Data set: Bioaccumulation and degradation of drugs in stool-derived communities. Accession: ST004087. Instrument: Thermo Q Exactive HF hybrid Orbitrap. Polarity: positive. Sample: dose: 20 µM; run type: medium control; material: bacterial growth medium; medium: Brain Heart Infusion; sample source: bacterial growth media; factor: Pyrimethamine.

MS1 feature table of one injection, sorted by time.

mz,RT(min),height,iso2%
196.0798,1.44,4.9e5,-
414.2429,1.44,4.5e5,-
299.0325,1.44,4.0e5,-
60.0449,1.45,2.7e6,-
248.1026,1.45,1.2e6,-
142.0975,1.45,9.3e5,-
213.1002,1.45,7.2e5,-
228.1958,1.45,3.7e5,-
128.0819,1.45,3.3e6,-
200.0918,1.45,1.4e6,-
127.0615,1.45,8.4e5,-
307.1499,1.45,6.3e5,-
222.0872,1.45,4.6e5,-
177.1022,1.45,3.8e5,-
565.5664,1.45,3.6e5,-
218.1023,1.46,4.7e6,-
74.0969,1.46,4.6e6,-
125.0710,1.46,4.4e6,-
225.1597,1.46,1.3e6,-
312.0277,1.46,1.1e6,-
572.3079,1.46,8.5e5,-
240.0841,1.46,5.5e5,-
197.1729,1.47,2.6e6,-
110.0351,1.47,9.1e5,-
222.0198,1.48,8.4e5,-
186.0760,1.48,6.5e5,-
395.1594,1.48,6.2e5,-
417.1414,1.48,3.8e5,-
312.1343,1.48,1.9e6,-
206.0458,1.48,1.8e6,-
537.5355,1.49,4.3e5,-
218.0846,1.50,8.7e5,-
454.2299,1.50,4.1e5,-
127.0391,1.52,1.1e6,-
198.0874,1.52,8.3e5,-
60.0449,1.52,2.8e6,-
290.1533,1.52,1.6e6,-
178.0975,1.52,1.5e6,-
142.1227,1.52,1.3e6,-
181.0608,1.52,1.3e6,-
267.0774,1.52,1.0e6,-
150.0914,1.52,7.5e5,-
183.0764,1.52,5.3e5,-
105.0701,1.53,3.4e6,-
104.1073,1.54,4.4e6,-
118.1228,1.54,1.8e6,-
287.1635,1.54,6.5e5,-
130.0864,1.54,3.9e6,-
154.0863,1.54,3.2e6,-
267.1452,1.54,2.9e6,-
191.0485,1.54,2.9e6,6
154.0975,1.54,1.8e6,-
181.0971,1.54,1.7e6,-
426.1905,1.54,9.2e5,-
229.1222,1.54,9.1e5,-
125.0904,1.54,8.3e5,-
134.0965,1.54,5.6e5,-
202.1802,1.54,4.1e5,-
61.2732,1.54,4.1e5,-
558.2925,1.54,3.9e5,-
151.1230,1.54,3.5e5,-
230.0482,1.55,1.5e6,-
227.1222,1.56,1.5e6,-
332.2002,1.56,1.0e6,-
366.1848,1.56,8.9e5,-
305.1530,1.56,5.5e5,-
433.1753,1.56,4.4e5,-
174.0761,1.56,3.6e5,-
138.0914,1.56,8.5e5,-
273.1234,1.56,4.5e5,-
71.0860,1.56,4.3e5,-
145.0761,1.57,1.5e6,-
130.1228,1.57,9.6e5,-
94.0655,1.58,4.4e6,-
319.1184,1.58,4.1e6,-
118.0653,1.58,2.5e6,-
121.0762,1.58,1.8e6,-
237.1598,1.58,1.7e6,-
98.0968,1.58,1.4e6,-
225.1234,1.58,9.8e5,-
204.0867,1.58,5.9e5,-
215.9954,1.58,5.3e5,-
323.1240,1.58,4.1e5,-
374.2288,1.58,3.7e5,-
256.1181,1.58,3.5e5,-
219.1128,1.58,3.4e5,-
380.1501,1.59,1.3e6,-
101.1076,1.59,1.1e6,-
144.1020,1.59,9.2e5,-
417.0957,1.59,8.4e5,-
259.1441,1.59,7.2e5,-
248.1127,1.59,6.1e5,-
185.0921,1.59,5.3e5,-
316.1497,1.59,5.0e5,-
263.1503,1.59,4.6e5,-
224.9956,1.59,4.3e5,-
235.1078,1.59,3.8e5,-
361.1732,1.59,5.5e5,-
265.1174,1.59,5.0e5,-
223.9883,1.59,4.3e5,-
148.0969,1.60,3.4e6,-
211.1078,1.60,1.7e6,-
209.1285,1.60,1.0e6,-
623.3401,1.60,9.1e5,-
257.1283,1.60,9.0e5,-
271.1659,1.60,8.8e5,-
228.1343,1.60,6.3e5,-
373.2447,1.60,6.3e5,-
439.2552,1.60,6.2e5,-
230.1400,1.60,5.2e5,-
245.1391,1.60,5.0e5,-
88.0761,1.60,5.0e5,-
345.2135,1.60,4.4e5,-
194.0813,1.60,4.2e5,-
250.1287,1.60,4.1e5,-
192.1496,1.60,4.0e5,-
350.1692,1.60,3.6e5,-
141.1023,1.61,2.5e6,-
195.1493,1.61,1.4e6,-
338.0797,1.61,1.2e6,-
243.1488,1.61,4.1e5,-
244.1311,1.61,3.5e5,-
463.2413,1.61,1.7e6,-
570.3134,1.61,1.3e6,-
360.2129,1.61,7.6e5,-
315.1451,1.62,1.1e6,-
539.1797,1.62,7.0e5,-
155.1179,1.62,6.5e5,-
154.1057,1.62,5.6e5,-
236.1645,1.62,3.8e5,-
140.0819,1.63,1.8e6,-
197.1285,1.63,1.1e6,-
343.0589,1.63,9.3e5,-
119.0353,1.63,8.2e5,-
384.0855,1.63,7.2e5,-
275.1603,1.63,5.6e5,-
60.7828,1.63,5.6e5,-
188.1645,1.63,4.1e5,-
364.2232,1.63,3.8e5,-
383.1673,1.63,3.6e5,-
284.1605,1.63,8.9e5,-
374.1746,1.63,7.7e5,-
288.1917,1.63,5.7e5,-
379.1065,1.63,4.6e5,-
287.0696,1.63,4.6e5,-
117.0660,1.63,4.2e5,-
60.7838,1.63,4.1e5,-
195.1228,1.63,3.8e5,-
538.3234,1.63,3.6e5,-
195.1128,1.64,1.9e6,-
507.2429,1.64,1.3e6,-
277.0132,1.64,1.1e6,-
212.1281,1.64,1.1e6,-
235.9866,1.64,6.7e5,-
136.5074,1.64,5.7e5,-
376.1865,1.64,5.5e5,-
116.1072,1.64,4.8e5,-
331.2242,1.64,3.7e5,-
315.1702,1.64,3.4e5,-
222.1125,1.65,3.9e6,-
136.0560,1.65,3.0e6,-
136.0666,1.65,2.4e6,-
227.1502,1.65,1.2e6,-
428.2142,1.65,9.5e5,-
179.1179,1.65,9.4e5,-
340.1691,1.65,8.8e5,-
135.6184,1.65,5.2e5,-
352.1728,1.65,4.7e5,-
293.1472,1.65,3.4e5,-
354.1343,1.65,3.3e6,-
136.0913,1.65,2.0e6,-
136.0341,1.65,1.3e6,-
165.1023,1.65,1.3e6,-
136.0508,1.65,7.5e5,-
285.1441,1.65,6.7e5,-
103.0545,1.65,4.2e5,-
146.0965,1.65,4.1e5,-
169.0608,1.66,2.0e6,-
113.1075,1.66,8.1e5,-
457.2659,1.66,5.9e5,-
158.0925,1.66,5.9e5,-
541.1228,1.66,5.4e5,-
482.1334,1.66,4.0e5,-
97.0764,1.67,3.0e6,-
379.1726,1.67,2.1e6,-
258.1350,1.67,1.5e6,-
345.0017,1.67,1.3e6,-
241.0617,1.67,1.1e6,-
107.0705,1.67,9.3e5,-
267.1705,1.67,9.2e5,-
171.1128,1.67,9.0e5,-
232.1445,1.67,8.2e5,-
115.0868,1.67,7.2e5,-
281.0333,1.67,6.7e5,-
340.0227,1.67,6.4e5,-
377.1004,1.67,5.8e5,-
175.1190,1.67,5.7e5,-
99.0556,1.67,5.4e5,-
302.1710,1.67,4.8e5,-
536.3081,1.67,4.6e5,-
328.9154,1.67,4.5e5,-
244.1181,1.67,4.0e5,-
96.0447,1.67,3.7e5,-
207.1128,1.67,3.5e5,-
125.0711,1.67,3.6e6,-
111.0555,1.67,3.4e6,-
155.0815,1.67,2.8e6,-
229.1182,1.67,2.3e6,-
213.1233,1.67,1.5e6,-
192.1595,1.67,1.4e6,-
217.1183,1.67,1.1e6,-
175.0017,1.67,1.1e6,-
225.1597,1.67,9.3e5,-
264.1376,1.67,7.9e5,-
257.1497,1.67,6.2e5,-
415.1977,1.67,5.5e5,-
253.1548,1.67,5.3e5,-
130.1591,1.67,5.2e5,-
216.1017,1.67,5.1e5,-
355.1182,1.67,4.2e5,-
211.0901,1.67,4.1e5,-
381.0494,1.67,3.9e5,-
286.0120,1.67,3.6e5,-
260.1855,1.67,3.6e5,-
273.0844,1.68,4.6e6,-
113.0348,1.68,2.3e6,-
236.9706,1.68,1.4e6,-
295.0663,1.68,1.3e6,-
245.0768,1.68,9.9e5,-
277.9970,1.68,7.7e5,-
189.1135,1.68,4.7e5,-
543.0659,1.68,4.0e5,-
435.0346,1.68,3.9e5,-
278.1136,1.69,2.7e6,-
170.0924,1.69,9.2e5,-
102.1029,1.69,2.5e6,-
118.1228,1.69,1.8e6,-
182.1037,1.69,1.2e6,-
128.0820,1.69,1.1e6,-
211.1441,1.69,9.7e5,-
486.1766,1.69,9.3e5,-
119.0353,1.69,6.1e5,-
186.1488,1.69,3.7e5,-
138.0429,1.70,2.9e6,-
302.1137,1.70,8.9e5,-
259.0791,1.70,7.9e5,-
297.1456,1.70,6.7e5,-
274.2741,1.70,6.5e5,-
237.0967,1.70,6.5e5,-
185.1285,1.70,5.8e5,-
566.0930,1.70,5.0e5,-
346.1872,1.70,5.0e5,-
152.0706,1.70,4.8e5,-
210.1350,1.70,4.7e5,-
221.1284,1.70,4.3e5,-
87.0920,1.70,4.1e5,-
178.0727,1.70,3.7e5,-
133.0608,1.70,3.6e5,-
146.0712,1.71,3.6e6,-
120.0558,1.71,3.2e6,-
144.0808,1.71,2.7e6,-
254.1232,1.71,2.5e6,-
284.1394,1.71,1.8e6,-
458.0618,1.71,1.1e6,-
163.0865,1.71,8.9e5,-
161.1074,1.71,8.3e5,-
202.1227,1.71,8.2e5,-
282.1547,1.71,6.6e5,-
163.0601,1.71,6.4e5,-
213.1346,1.71,5.2e5,-
279.1170,1.71,4.7e5,-
451.1609,1.71,4.5e5,-
67.0264,1.71,4.0e6,-
229.0971,1.71,1.0e6,-
269.3376,1.71,7.6e5,-
266.8787,1.71,7.5e5,-
150.0583,1.71,4.7e5,-
165.0790,1.71,3.6e5,-
128.1071,1.72,3.0e6,-
368.0288,1.72,2.8e6,-
100.1124,1.72,2.0e6,-
160.1080,1.72,2.0e6,-
181.1335,1.72,1.4e6,-
350.1558,1.72,1.2e6,-
103.1314,1.72,1.0e6,-
269.1860,1.72,9.5e5,-
319.1612,1.72,8.6e5,-
224.1473,1.72,7.9e5,-
296.0327,1.72,6.8e5,-
124.0758,1.72,6.8e5,-
67.2761,1.72,6.6e5,-
144.1132,1.72,5.4e5,-
534.1032,1.72,5.0e5,-
230.1288,1.72,4.9e5,-
110.0203,1.73,4.0e6,-
98.5123,1.73,3.1e6,-
136.0757,1.73,1.3e6,-
523.1056,1.73,4.7e5,-
201.0870,1.73,1.4e6,-
213.0869,1.73,1.1e6,-
67.2771,1.73,4.5e5,-
222.0849,1.73,3.8e5,-
91.0546,1.73,3.7e5,-
268.1259,1.74,1.3e6,-
313.1617,1.74,1.2e6,-
467.1994,1.74,9.4e5,-
309.2285,1.74,6.1e5,-
193.0642,1.74,4.4e5,-
210.0583,1.74,3.9e5,-
83.0608,1.75,4.5e6,-
522.1029,1.75,2.0e6,-
136.0481,1.75,1.1e6,-
245.1283,1.75,8.0e5,-
89.5072,1.75,6.5e5,-
251.1756,1.75,4.5e5,-
363.0497,1.75,2.4e6,-
435.0820,1.75,2.4e6,-
589.1197,1.75,1.4e6,-
113.7237,1.75,9.1e5,-
635.1615,1.75,7.1e5,-
230.1440,1.76,3.6e6,-
142.1227,1.76,1.2e6,-
186.1236,1.76,1.0e6,-
195.1605,1.76,9.2e5,-
100.0873,1.76,5.2e5,-
89.1158,1.76,4.6e5,-
327.0496,1.77,1.2e6,-
440.1085,1.77,1.1e6,-
255.0174,1.77,1.0e6,-
261.1445,1.77,8.8e5,-
249.1072,1.77,5.0e5,-
198.1124,1.77,4.5e5,-
104.1273,1.77,4.6e6,-
116.1435,1.77,2.2e6,-
213.9909,1.77,1.2e6,-
197.1398,1.77,5.7e5,-
158.0271,1.78,1.4e6,-
104.0996,1.78,3.5e6,-
292.1292,1.78,1.3e6,-
148.1139,1.78,6.2e5,-
89.0423,1.79,3.5e6,-
106.0688,1.79,2.9e6,-
60.0813,1.79,1.1e6,-
328.9155,1.79,7.4e5,-
215.0931,1.80,4.1e6,-
102.0916,1.80,3.1e6,-
127.0867,1.80,9.2e5,-
168.1213,1.80,5.8e5,-
170.1288,1.80,5.7e5,-
312.1917,1.80,2.1e6,-
216.0855,1.80,1.8e6,-
168.0961,1.80,7.5e5,-
207.2067,1.81,3.4e6,-
104.4053,1.81,2.6e6,-
103.8104,1.81,2.4e6,-
247.1190,1.81,8.5e5,-
81.0339,1.82,3.6e6,-
103.8084,1.82,1.5e6,-
313.1435,1.82,9.7e5,-
200.9957,1.82,6.6e5,-
186.9809,1.82,6.2e5,-
139.9879,1.82,4.9e5,-
188.1281,1.82,4.6e6,-
112.0870,1.82,9.4e5,-
141.0006,1.83,9.9e5,-
289.0115,1.83,7.2e5,-
147.1128,1.84,8.6e5,-
181.9882,1.84,6.4e5,-
175.1192,1.84,5.8e5,-
202.1227,1.84,5.3e5,-
72.0813,1.85,4.5e6,-
214.1185,1.85,3.0e6,-
186.0761,1.85,2.8e6,-
251.1753,1.85,2.1e6,-
156.1020,1.85,1.2e6,-
187.0865,1.85,1.0e6,-
139.1231,1.85,9.2e5,-
126.0551,1.85,8.8e5,-
179.1180,1.85,7.5e5,-
141.0853,1.85,7.0e5,-
80.0250,1.85,5.7e5,-
151.0867,1.85,5.5e5,-
193.1085,1.85,5.1e5,-
164.0819,1.85,4.7e5,-
85.0764,1.85,4.7e6,-
285.1597,1.85,1.6e6,-
390.1760,1.85,7.7e5,-
272.1603,1.85,5.7e5,-
180.1018,1.86,2.3e6,-
208.1808,1.86,1.2e6,-
137.0459,1.86,1.1e6,-
247.1441,1.86,4.5e5,-
235.1441,1.86,3.9e5,-
358.1976,1.86,3.8e5,-
217.0888,1.86,3.5e5,-
230.1024,1.87,4.7e6,-
197.1285,1.87,4.2e6,-
90.0553,1.87,2.9e6,-
747.3713,1.87,2.4e6,10
158.0925,1.87,2.0e6,-
